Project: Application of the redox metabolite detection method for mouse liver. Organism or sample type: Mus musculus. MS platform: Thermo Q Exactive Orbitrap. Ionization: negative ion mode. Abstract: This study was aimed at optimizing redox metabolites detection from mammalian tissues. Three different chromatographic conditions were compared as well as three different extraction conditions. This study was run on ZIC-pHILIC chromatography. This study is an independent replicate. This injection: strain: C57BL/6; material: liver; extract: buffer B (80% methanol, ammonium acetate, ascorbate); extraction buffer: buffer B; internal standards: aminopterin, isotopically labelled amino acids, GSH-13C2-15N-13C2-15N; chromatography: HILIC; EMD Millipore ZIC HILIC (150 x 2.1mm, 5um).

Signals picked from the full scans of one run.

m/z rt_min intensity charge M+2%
196.011 5.72 4.2e4 - -
130.094 5.72 3.4e4 - -
155.010 5.74 4.7e4 - -
93.019 5.74 3.8e4 - -
180.989 5.74 3.1e4 - -
166.018 5.74 3.0e4 - -
410.994 5.74 3.0e4 - -
131.071 5.74 3.0e4 - -
170.997 5.74 2.8e4 - -
203.020 5.74 2.7e4 - -
173.958 5.74 2.7e4 - -
182.989 5.74 2.5e4 - -
192.103 5.74 2.4e4 - -
435.013 5.74 2.2e4 - -
850.172 5.74 2.2e4 - -
345.022 5.76 3.3e4 - -
119.035 5.77 6.7e4 - -
155.108 5.77 5.8e4 - -
514.284 5.77 4.1e4 - -
144.976 5.77 3.9e4 - -
126.905 5.77 3.9e4 - -
277.145 5.77 3.5e4 - -
353.201 5.77 3.5e4 - -
337.206 5.77 2.9e4 - -
123.009 5.77 2.4e4 - -
260.041 5.77 2.4e4 - -
144.067 5.77 2.2e4 - -
395.020 5.79 6.5e4 - -
139.999 5.79 6.3e4 - -
150.017 5.79 4.5e4 - -
330.069 5.79 4.4e4 - -
231.099 5.79 3.2e4 - -
190.010 5.79 2.3e4 - -
179.056 5.79 2.3e4 - -
96.977 5.82 9.7e4 - -
142.051 5.82 4.3e4 - -
182.536 5.82 3.7e4 - -
204.540 5.82 3.3e4 - -
601.101 5.82 2.8e4 - -
94.977 5.82 2.4e4 - -
211.134 5.82 2.4e4 - -
329.048 5.84 1.3e5 1 -
579.119 5.84 4.8e4 - -
147.066 5.84 4.3e4 - -
536.157 5.84 2.9e4 - -
92.025 5.84 2.8e4 - -
307.105 5.84 2.5e4 - -
305.030 5.87 5.2e4 - -
492.172 5.87 4.4e4 - -
396.117 5.87 3.8e4 - -
149.046 5.87 3.3e4 - -
221.182 5.87 2.8e4 - -
302.001 5.87 2.3e4 - -
183.139 5.87 2.2e4 - -
351.056 5.89 7.8e4 - -
320.063 5.89 5.4e4 - -
557.138 5.89 1.1e5 1 -
142.999 5.89 1.0e5 - -
268.070 5.89 8.5e4 - -
99.009 5.89 7.0e4 - -
424.580 5.89 5.3e4 2 -
121.041 5.89 5.1e4 - -
170.028 5.89 4.5e4 - -
139.051 5.89 4.1e4 - -
470.190 5.89 3.9e4 - -
152.035 5.89 2.9e4 - -
103.004 5.89 2.9e4 - -
107.934 5.89 2.7e4 - -
125.097 5.89 2.5e4 - -
418.099 5.89 2.3e4 - -
307.066 5.89 2.3e4 - -
173.540 5.92 6.2e4 - -
109.041 5.92 2.9e4 - -
178.041 5.92 2.8e4 - -
123.056 5.92 2.5e4 - -
197.155 5.92 2.4e4 - -
139.015 5.92 2.3e4 - -
160.098 5.92 2.2e4 - -
535.154 5.94 1.2e5 - -
161.009 5.94 6.0e4 - -
185.118 5.94 3.5e4 - -
372.105 5.94 2.5e4 - -
283.069 5.97 1.1e5 - -
302.052 5.97 5.3e4 - -
229.083 5.97 5.2e4 - -
136.028 5.97 4.4e4 - -
348.088 5.97 4.0e4 - -
207.051 5.97 3.4e4 - -
125.900 5.97 3.2e4 - -
93.019 5.97 3.2e4 - -
162.093 5.97 2.3e4 - -
195.051 5.97 2.3e4 - -
112.999 5.97 2.2e4 - -
267.062 5.99 3.2e4 - -
573.111 5.99 2.4e4 - -
124.988 6.02 1.5e5 - -
495.119 6.02 5.9e4 1 -
201.113 6.02 5.8e4 - -
169.098 6.02 4.5e4 - -
384.153 6.02 4.1e4 - -
199.098 6.02 3.4e4 - -
133.014 6.02 2.8e4 - -
187.061 6.02 2.6e4 - -
136.974 6.02 2.5e4 - -
477.136 6.02 2.2e4 - -
233.191 6.02 2.2e4 - -
406.135 6.04 1.5e5 1 -
361.089 6.04 4.8e4 - -
238.128 6.04 3.4e4 - -
477.088 6.04 3.1e4 - -
96.977 6.07 1.1e5 - -
220.029 6.07 5.4e4 - -
149.047 6.07 3.8e4 - -
125.072 6.07 3.5e4 - -
125.900 6.07 3.0e4 - -
152.535 6.07 2.6e4 - -
199.134 6.07 2.6e4 - -
150.040 6.09 2.7e4 - -
133.066 6.09 2.2e4 - -
173.009 6.12 1.5e5 - -
154.058 6.12 9.0e4 - -
145.062 6.12 6.7e4 - -
144.030 6.12 4.8e4 - -
159.078 6.12 4.8e4 - -
169.123 6.12 4.8e4 - -
172.143 6.12 4.7e4 - -
179.076 6.12 3.9e4 - -
126.020 6.12 3.5e4 - -
190.036 6.12 3.3e4 - -
116.935 6.12 3.0e4 - -
322.060 6.12 2.7e4 - -
143.083 6.12 2.7e4 - -
249.171 6.12 2.5e4 - -
357.126 6.12 2.3e4 - -
340.071 6.12 2.3e4 - -
111.009 6.14 1.6e5 - -
99.009 6.14 9.2e4 - -
83.014 6.14 4.9e4 - -
127.051 6.14 4.2e4 - -
112.040 6.14 3.6e4 - -
96.985 6.14 3.4e4 - -
74.025 6.14 2.8e4 - -
170.082 6.14 2.8e4 - -
96.009 6.14 2.5e4 - -
130.023 6.14 2.5e4 - -
188.093 6.14 2.4e4 - -
80.012 6.14 2.3e4 - -
130.999 6.14 2.2e4 - -
379.100 6.17 5.8e4 - -
169.062 6.17 4.8e4 - -
145.014 6.17 4.6e4 - -
170.018 6.17 4.3e4 - -
320.162 6.17 2.8e4 - -
240.047 6.17 2.5e4 - -
188.069 6.17 2.4e4 - -
159.030 6.19 1.3e5 - -
209.054 6.19 9.3e4 - -
361.042 6.19 4.2e4 - -
265.057 6.19 4.1e4 - -
228.994 6.19 2.7e4 - -
125.061 6.19 2.4e4 - -
338.073 6.21 3.5e4 - -
379.052 6.22 1.1e5 1 -
375.057 6.22 5.6e4 1 -
173.057 6.22 4.5e4 - -
234.158 6.22 3.0e4 - -
147.049 6.22 2.6e4 - -
225.065 6.24 1.3e5 - -
202.109 6.24 7.6e4 - -
93.019 6.24 3.3e4 - -
397.039 6.24 2.9e4 - -
233.191 6.24 2.4e4 - -
141.019 6.27 3.7e4 - -
298.047 6.27 2.8e4 - -
413.097 6.27 2.3e4 - -
194.082 6.29 3.9e4 - -
123.009 6.29 2.2e4 - -
286.130 6.31 2.4e4 - -
148.986 6.32 1.0e5 - -
119.035 6.32 9.5e4 - -
99.009 6.32 9.3e4 - -
226.997 6.32 5.3e4 - -
143.035 6.32 4.6e4 - -
112.988 6.32 4.2e4 - -
294.135 6.32 3.1e4 - -
173.958 6.32 2.7e4 - -
125.900 6.32 2.6e4 - -
288.992 6.32 2.5e4 - -
180.976 6.34 4.6e4 - -
156.030 6.34 2.8e4 - -
818.559 6.34 2.2e4 - -
254.015 6.37 1.4e5 - -
113.061 6.37 3.6e4 - -
130.051 6.37 2.7e4 - -
134.865 6.39 2.8e4 - -
141.056 6.39 2.5e4 - -
156.943 6.42 4.7e4 - -
132.868 6.44 4.2e4 - -
207.012 6.44 3.2e4 - -
207.051 6.44 2.6e4 - -
